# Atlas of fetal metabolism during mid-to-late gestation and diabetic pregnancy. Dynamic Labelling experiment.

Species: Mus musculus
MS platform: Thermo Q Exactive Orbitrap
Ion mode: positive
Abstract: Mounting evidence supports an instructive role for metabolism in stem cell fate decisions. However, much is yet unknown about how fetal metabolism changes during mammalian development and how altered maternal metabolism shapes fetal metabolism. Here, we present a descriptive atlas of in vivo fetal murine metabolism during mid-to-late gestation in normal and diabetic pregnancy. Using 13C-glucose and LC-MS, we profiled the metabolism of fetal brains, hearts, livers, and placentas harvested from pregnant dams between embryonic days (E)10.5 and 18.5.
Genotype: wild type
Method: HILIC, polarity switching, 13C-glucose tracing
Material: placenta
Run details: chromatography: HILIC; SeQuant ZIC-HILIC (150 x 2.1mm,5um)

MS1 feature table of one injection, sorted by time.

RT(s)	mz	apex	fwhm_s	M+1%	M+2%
485	126.0550	2.1e4	26	-	-
485	426.9901	2.0e4	17	-	-
485	284.1709	1.7e4	13	-	-
485	314.0837	1.5e4	14	-	-
485	209.0683	1.4e4	36	-	-
485	577.1952	1.4e4	26	-	-
485	625.1137	1.3e4	13	-	-
485	85.0288	9.7e3	26	-	-
485	234.0644	9.3e3	26	-	-
485	570.1883	7.7e3	26	-	-
488	360.1489	8.4e4	26	15	-
488	164.0737	6.2e4	14	-	-
488	325.1120	5.1e4	26	15	-
488	172.0714	4.9e4	17	-	-
488	771.0878	4.4e4	17	-	-
488	381.0781	4.0e4	26	-	-
488	235.0917	3.5e4	20	-	-
488	262.1026	3.3e4	23	-	-
488	293.0835	1.9e4	14	-	-
488	793.0693	1.9e4	14	-	-
488	912.1067	1.8e4	13	-	-
488	212.0782	1.6e4	93	-	-
488	180.0868	1.6e4	26	-	-
488	771.2620	1.6e4	20	-	-
488	163.0603	1.5e4	33	-	-
488	242.0784	1.4e4	13	-	-
488	247.9641	1.3e4	23	-	-
488	546.0270	1.3e4	17	-	-
488	127.0389	9.0e3	24	-	-
488	245.1490	5.6e3	53	-	-
491	749.1060	6.5e4	17	21	-
491	207.9719	5.5e4	26	-	-
491	182.0575	4.9e4	13	-	-
491	231.0261	2.4e4	19	-	-
491	190.1072	2.4e4	230	-	-
491	890.1252	2.1e4	13	-	-
491	221.0765	2.1e4	16	-	-
491	276.1658	1.9e4	17	-	-
491	245.0414	1.7e4	16	-	-
491	506.1230	1.7e4	13	-	-
491	133.0494	1.5e4	16	-	-
491	511.9908	1.4e4	13	-	-
491	309.0939	1.2e4	49	-	-
491	934.0873	1.1e4	13	-	-
491	115.0390	1.0e4	19	-	-
491	364.9929	8.7e3	20	-	-
491	342.1384	7.0e3	20	-	-
491	243.0580	6.6e3	13	-	-
491	170.0924	4.9e3	30	-	-
495	130.1590	5.3e4	33	-	-
495	798.8631	4.6e4	23	-	-
495	298.0961	4.6e4	20	-	-
495	161.9924	4.2e4	23	-	-
495	212.0809	3.4e4	87	-	-
495	179.9819	2.8e4	20	-	-
495	375.0948	2.5e4	23	-	-
495	490.0088	2.1e4	16	-	-
495	142.0216	1.9e4	13	-	-
495	319.1603	1.8e4	16	-	-
495	143.0233	1.6e4	16	-	-
495	146.1649	1.5e4	58	-	-
495	631.0273	1.4e4	13	-	-
495	230.1861	1.4e4	16	-	-
495	343.0112	1.3e4	13	-	-
495	732.2080	1.3e4	23	-	-
495	118.0906	1.2e4	23	-	-
495	370.9719	1.0e4	16	-	-
495	212.0744	9.5e3	46	-	-
495	976.0549	9.5e3	20	163	-
495	280.2628	8.6e3	146	-	-
495	112.0751	8.5e3	83	-	-
495	325.0915	8.5e3	13	-	-
495	241.9853	8.3e3	20	-	-
498	446.0451	6.4e4	16	-	-
498	205.0347	5.8e4	23	-	-
498	424.0633	5.7e4	16	-	-
498	148.0714	5.5e4	16	-	-
498	468.0271	5.1e4	16	-	-
498	348.9904	4.6e4	23	-	-
498	798.9545	4.2e4	26	-	-
498	799.1363	4.0e4	20	-	-
498	732.4590	4.0e4	26	-	-
498	245.0737	3.9e4	13	-	-
498	591.0361	3.6e4	19	-	-
498	587.0636	2.8e4	13	-	-
498	732.0551	2.7e4	13	-	-
498	798.6807	2.6e4	19	-	-
498	710.0725	2.6e4	13	-	-
498	798.7721	2.6e4	26	-	-
498	732.2922	2.4e4	23	159	-
498	639.1222	2.2e4	16	-	-
498	799.3201	2.1e4	13	-	-
498	439.1409	2.1e4	13	-	-
498	290.0840	2.1e4	19	-	-
498	878.7487	2.0e4	19	-	-
498	220.0032	1.8e4	23	-	-
498	223.0739	1.8e4	13	-	-
498	810.7793	1.7e4	26	-	-
498	290.1452	1.7e4	13	-	-
498	471.9991	1.6e4	19	-	-
